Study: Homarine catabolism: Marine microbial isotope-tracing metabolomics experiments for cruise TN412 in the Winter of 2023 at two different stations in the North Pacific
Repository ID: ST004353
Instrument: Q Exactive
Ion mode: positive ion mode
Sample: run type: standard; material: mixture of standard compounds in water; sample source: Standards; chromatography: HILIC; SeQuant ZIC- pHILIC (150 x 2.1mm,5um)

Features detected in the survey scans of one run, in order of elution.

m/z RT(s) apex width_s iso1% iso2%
89.072 833 3.7e4 17 - -
280.999 833 3.2e4 41 - -
259.008 833 2.8e4 33 - -
93.045 833 2.3e4 6 - -
197.995 834 4.0e4 24 - -
166.083 834 2.3e4 9 - -
240.998 834 2.3e4 8 - -
275.091 835 4.9e4 46 - -
329.085 835 4.0e4 11 - -
394.007 835 3.3e4 22 - -
140.107 835 3.3e4 29 - -
365.156 835 3.2e4 11 - -
187.060 835 2.8e4 6 - -
125.045 836 1.4e5 386 - -
94.546 836 1.3e5 23 - -
368.155 836 9.1e4 10 - -
501.914 836 6.0e4 24 - -
270.012 836 5.4e4 57 - -
648.886 836 4.0e4 15 - -
241.004 836 3.9e4 25 - -
130.086 836 3.2e4 14 - -
170.027 836 2.8e4 20 - -
183.033 836 2.6e4 37 - -
354.099 836 2.5e4 24 - -
370.098 837 5.9e4 10 - -
454.069 837 3.2e4 6 - -
503.912 837 2.9e4 35 - -
101.071 837 2.7e4 43 - -
219.048 837 2.6e4 9 - -
160.023 837 2.5e4 26 - -
171.138 838 2.7e4 12 - -
324.033 839 7.8e4 12 - -
271.008 839 5.5e4 49 - -
500.949 839 4.0e4 85 46 -
91.543 839 3.3e4 16 - -
83.038 839 3.2e4 30 - -
120.066 839 3.0e4 10 - -
398.968 839 2.7e4 9 - -
628.909 839 2.7e4 9 - -
313.176 839 2.6e4 5 - -
106.114 840 4.7e4 15 - -
103.832 840 4.1e4 13 - -
150.027 840 3.1e4 19 - -
104.384 840 2.9e4 12 - -
95.050 841 9.7e4 16 - -
185.026 841 3.9e4 102 - -
234.185 841 3.5e4 40 - -
290.124 841 3.2e4 10 - -
456.959 841 2.4e4 14 - -
243.027 842 6.9e4 11 - -
84.045 842 2.7e4 16 - -
261.037 842 2.5e4 6 - -
324.077 842 2.4e4 61 - -
216.095 842 4.3e4 33 - -
279.031 842 4.3e4 9 - -
243.017 842 3.7e4 27 - -
290.269 842 2.7e4 42 - -
198.025 843 5.2e4 12 - -
278.064 843 5.0e4 6 - -
193.046 843 4.0e4 12 - -
239.051 843 4.0e4 11 - -
91.042 843 3.5e4 26 - -
140.021 843 3.0e4 155 - -
220.007 843 2.9e4 6 - -
354.052 843 2.2e4 8 - -
60.082 844 8.6e4 19 - -
97.076 844 2.9e4 13 - -
87.056 844 2.2e4 40 - -
166.098 845 2.7e4 16 - -
297.049 846 3.5e4 5 - -
125.108 846 3.0e4 30 - -
94.547 847 1.1e5 13 - -
91.055 847 1.0e5 220 - -
232.984 847 2.4e4 9 - -
227.138 847 2.3e4 17 - -
502.915 848 3.4e4 67 - -
122.097 848 2.4e4 21 - -
156.983 848 2.2e4 11 - -
94.546 849 1.3e5 19 - -
503.912 849 3.8e4 18 - -
142.086 849 2.8e4 61 - -
183.033 849 2.4e4 9 - -
180.045 850 6.5e4 26 - -
279.001 850 6.3e4 37 - -
280.999 850 3.5e4 8 - -
370.991 850 2.8e4 14 - -
95.050 851 8.1e4 5 - -
415.982 851 4.0e4 40 - -
236.074 851 3.4e4 6 - -
336.326 851 3.1e4 71 - -
604.895 851 2.5e4 27 - -
182.078 852 3.1e4 72 - -
267.977 852 2.2e4 6 - -
95.061 853 7.1e4 124 - -
114.559 853 4.4e4 13 - -
543.942 853 4.1e4 48 - -
120.973 853 3.4e4 26 - -
217.006 853 3.3e4 51 - -
523.896 853 2.8e4 19 - -
327.001 853 2.8e4 14 - -
